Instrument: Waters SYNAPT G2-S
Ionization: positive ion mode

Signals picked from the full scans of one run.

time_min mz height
0.84 155.082 3.4e3
0.84 138.092 3.4e3
0.84 112.051 3.3e3
0.84 169.062 3.2e3
0.84 248.113 3.1e3
0.84 269.075 3.0e3
0.84 188.092 2.8e3
0.84 186.076 2.7e3
0.84 159.078 2.6e3
0.84 177.066 2.6e3
0.84 233.114 2.5e3
0.84 114.092 2.5e3
0.90 267.059 7.6e3
0.90 221.093 5.7e3
0.90 175.087 4.6e3
0.90 204.087 2.6e3
0.90 130.066 2.6e3
0.98 215.017 1.2e5
0.98 393.983 2.0e4
0.98 201.956 1.2e4
0.98 423.009 1.2e4
0.98 153.041 1.1e4
0.98 236.998 1.0e4
0.98 437.972 5.4e3
0.98 252.973 3.3e3
1.04 211.072 2.2e4
1.04 290.135 4.3e3
1.04 165.067 3.8e3
1.10 167.057 8.7e4
1.10 146.082 2.5e4
1.10 110.036 9.9e3
1.18 344.059 1.2e4
1.18 122.097 9.2e3
1.18 136.076 7.9e3
1.18 152.033 5.1e3
1.18 119.050 3.8e3
1.18 116.107 3.1e3
1.18 199.022 2.9e3
1.18 180.103 2.7e3
1.18 383.094 2.6e3
1.18 143.035 2.6e3
1.23 231.084 3.4e4
1.23 367.150 2.3e4
1.23 185.067 1.8e4
1.23 262.038 1.3e4
1.23 139.003 1.3e4
1.23 157.073 1.3e4
1.23 227.078 5.5e3
1.23 204.064 4.0e3
1.23 340.103 3.8e3
1.23 230.012 3.6e3
1.23 157.014 3.4e3
1.23 112.051 3.2e3
1.23 247.108 2.8e3
1.31 241.155 2.7e4
1.31 245.161 3.9e3
1.37 151.062 2.8e4
1.37 326.087 1.7e4
1.37 136.040 8.9e3
1.37 150.055 4.7e3
1.37 156.139 3.2e3
1.37 173.044 2.7e3
1.37 236.017 2.7e3
1.37 136.932 2.6e3
1.45 153.067 8.8e4
1.45 174.125 3.1e4
1.45 114.067 1.3e4
1.45 247.129 8.9e3
1.45 173.079 7.0e3
1.45 218.082 4.4e3
1.45 330.060 3.6e3
1.45 261.098 2.7e3
1.51 182.068 1.8e4
1.51 168.064 1.2e4
1.51 144.066 7.5e3
1.51 166.051 4.2e3
1.51 127.040 4.1e3
1.56 343.064 2.1e4
1.56 257.114 1.4e4
1.56 239.101 1.2e4
1.56 276.144 1.2e4
1.56 181.050 9.8e3
1.56 145.050 3.3e3
1.56 232.064 2.9e3
1.64 183.052 9.9e4
1.64 260.150 3.8e4
1.64 124.051 1.8e4
1.64 407.116 1.8e4
1.64 203.082 1.1e4
1.64 139.051 7.6e3
1.64 221.092 6.1e3
1.64 271.093 5.4e3
1.64 175.087 5.3e3
1.64 251.137 3.2e3
1.64 159.066 2.7e3
1.70 180.089 9.2e4
1.70 252.073 1.2e4
1.70 202.071 1.1e4
1.70 357.104 1.0e4
1.70 155.056 7.2e3
1.70 150.092 7.1e3
1.70 379.086 4.7e3
1.70 143.034 3.2e3
1.70 137.046 3.1e3
1.70 339.094 2.7e3
1.78 167.057 5.0e5
1.78 154.051 3.4e4
1.78 262.165 2.0e4
1.78 288.144 1.5e4
1.78 384.115 1.3e4
1.78 152.033 1.1e4
1.78 223.107 9.8e3
1.78 165.067 8.1e3
1.78 103.055 8.1e3
1.78 311.074 6.6e3
1.78 283.140 4.3e3
1.78 206.082 3.9e3
1.78 180.103 3.9e3
1.78 201.075 3.9e3
1.78 230.012 2.7e3
1.78 169.061 2.6e3
1.78 210.076 2.6e3
1.84 290.160 7.0e4
1.84 120.082 5.9e4
1.84 118.087 1.9e4
1.84 181.098 1.8e4
1.84 247.108 1.5e4
1.84 227.103 1.4e4
1.84 325.053 1.3e4
1.84 127.040 1.2e4
1.84 163.087 9.2e3
1.84 116.071 7.6e3
1.84 211.108 7.6e3
1.84 169.098 6.1e3
1.84 267.078 5.9e3
1.84 269.112 5.9e3
1.84 251.102 5.5e3
1.84 230.082 5.5e3
1.84 178.123 4.9e3
1.84 182.045 4.8e3
1.84 209.093 4.6e3
1.84 353.085 4.4e3
1.84 138.092 3.8e3
1.84 150.056 3.8e3
1.84 212.092 3.0e3
1.84 295.088 2.8e3
1.92 302.160 7.8e4
1.92 231.084 7.7e4
1.92 129.055 2.9e4
1.92 279.134 2.3e4
1.92 303.095 2.1e4
1.92 148.113 2.0e4
1.92 170.081 1.4e4
1.92 217.105 1.1e4
1.92 124.040 1.1e4
1.92 274.165 1.1e4
1.92 130.051 1.1e4
1.92 184.098 1.1e4
1.92 132.066 8.1e3
1.92 192.102 7.6e3
1.92 240.123 6.9e3
1.92 381.080 6.8e3
1.92 196.097 6.5e3
1.92 183.078 5.6e3
1.92 194.118 5.4e3
1.92 267.134 5.4e3
1.92 126.056 5.0e3
1.92 152.071 4.6e3
1.92 164.107 4.6e3
1.92 238.108 4.0e3
1.92 224.129 3.9e3
1.92 208.097 3.9e3
1.92 107.050 3.9e3
1.92 253.118 3.8e3
1.92 218.081 3.8e3
1.92 236.091 3.4e3
1.92 264.087 3.3e3
1.92 178.087 3.3e3
1.92 241.121 3.1e3
1.92 225.075 2.7e3
1.92 253.068 2.5e3
1.98 207.111 2.2e5
1.98 181.073 1.3e5
1.98 275.110 7.4e4
1.98 126.092 6.6e4
1.98 132.045 6.1e4
1.98 121.029 6.1e4
1.98 197.067 5.2e4
1.98 302.196 3.9e4
1.98 201.124 3.6e4
1.98 171.064 1.8e4
1.98 157.084 1.5e4
1.98 248.132 7.7e3
1.98 229.119 7.2e3
1.98 367.064 6.8e3
1.98 155.070 5.5e3
1.98 369.081 5.1e3
1.98 122.026 4.9e3
1.98 255.134 4.5e3
1.98 255.085 4.3e3
